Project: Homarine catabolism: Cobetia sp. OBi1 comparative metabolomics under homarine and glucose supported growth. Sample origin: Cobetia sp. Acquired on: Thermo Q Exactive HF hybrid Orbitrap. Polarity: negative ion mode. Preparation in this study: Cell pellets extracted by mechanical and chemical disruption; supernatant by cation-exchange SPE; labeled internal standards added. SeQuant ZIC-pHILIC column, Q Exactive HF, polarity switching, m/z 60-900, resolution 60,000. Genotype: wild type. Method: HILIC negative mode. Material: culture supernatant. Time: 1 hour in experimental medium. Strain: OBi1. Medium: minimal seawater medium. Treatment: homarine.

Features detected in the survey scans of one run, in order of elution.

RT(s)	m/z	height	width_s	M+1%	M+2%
811	137.035	7.1e4	26	-	-
812	156.996	2.5e5	12	-	-
812	242.964	1.2e5	13	-	-
812	78.958	1.0e5	32	-	-
812	222.008	7.8e4	9	-	-
813	172.970	2.4e5	79	-	-
813	141.001	1.9e5	30	-	-
813	227.617	1.4e5	10	-	-
813	302.372	8.9e4	11	-	-
813	165.078	8.1e4	10	-	-
814	402.981	2.9e5	8	-	-
814	452.930	2.7e5	11	29	-
814	721.082	1.8e5	6	-	-
814	227.614	1.1e5	13	-	-
814	206.163	1.1e5	24	-	-
814	123.458	7.6e4	19	-	-
814	478.927	7.2e4	6	-	-
814	302.364	5.7e4	8	-	-
815	222.968	3.6e5	14	-	-
815	442.961	1.5e5	8	-	-
815	129.091	1.2e5	20	-	-
815	171.139	9.6e4	25	-	-
815	220.976	8.8e4	10	-	-
815	173.979	8.3e4	12	-	-
816	61.001	3.9e5	88	-	-
816	100.488	1.9e5	6	-	-
816	101.023	1.9e5	63	-	-
816	172.987	1.1e5	14	-	-
816	63.961	1.0e5	15	-	-
816	87.019	9.1e4	31	-	-
816	152.035	6.3e4	32	-	-
816	81.952	6.2e4	6	-	-
817	168.981	4.0e5	10	-	-
817	65.013	3.7e5	17	-	-
817	68.013	3.4e5	6	-	-
817	82.029	2.9e5	12	-	-
817	218.961	2.5e5	9	-	-
817	81.045	2.5e5	19	-	-
817	328.926	1.2e5	28	-	-
818	66.009	1.9e5	11	-	-
818	280.959	1.7e5	19	-	-
818	96.008	6.6e4	14	-	-
818	84.019	5.5e4	13	-	-
818	181.328	3.0e5	18	38	-
818	61.998	2.2e5	23	-	-
819	123.056	2.2e5	15	-	-
819	61.027	9.6e4	25	-	-
819	61.009	9.5e4	13	-	-
819	111.019	7.8e4	13	-	-
820	112.998	9.2e4	27	-	-
822	198.971	7.0e4	15	-	-
822	108.488	6.6e4	9	-	-
823	82.960	5.9e4	8	-	-
824	61.001	2.8e5	8	-	-
824	205.495	1.1e5	16	-	-
824	65.997	9.9e4	16	-	-
824	108.019	8.4e4	19	-	-
825	96.959	4.1e5	10	-	-
825	92.024	3.4e5	7	-	-
825	148.051	3.4e5	5	-	-
825	136.051	3.3e5	5	-	-
825	130.040	3.2e5	7	-	-
825	120.056	3.1e5	7	-	-
825	172.957	3.0e5	24	-	-
825	157.051	2.9e5	7	-	-
825	122.035	2.7e5	8	-	-
825	118.040	2.6e5	7	-	-
825	171.067	2.6e5	7	-	-
825	134.035	2.4e5	7	-	-
825	186.078	2.1e5	7	-	-
825	159.067	2.1e5	5	-	-
825	175.062	2.0e5	15	-	-
825	162.067	1.9e5	5	-	-
825	110.035	1.6e5	5	-	-
825	149.046	1.6e5	8	-	-
825	90.009	1.6e5	11	-	-
825	95.024	1.4e5	23	-	-
825	121.040	1.4e5	8	-	-
825	114.019	1.4e5	33	-	-
825	189.078	1.4e5	7	-	-
825	172.062	1.3e5	17	-	-
825	124.051	1.3e5	9	-	-
825	177.078	1.3e5	13	-	-
825	93.008	1.2e5	14	-	-
825	187.062	1.2e5	10	-	-
825	173.046	1.1e5	7	-	-
825	146.072	1.0e5	13	-	-
825	160.051	1.0e5	6	-	-
825	116.024	9.1e4	7	-	-
825	89.013	8.9e4	6	-	-
825	119.024	8.8e4	7	-	-
825	146.035	8.8e4	8	-	-
825	119.061	7.7e4	7	-	-
825	133.040	7.3e4	23	-	-
825	134.072	7.2e4	19	-	-
825	150.030	6.4e4	6	-	-
825	166.062	5.7e4	8	-	-
825	230.105	5.2e4	7	-	-
825	165.078	5.2e4	6	-	-
825	210.079	5.0e4	6	-	-
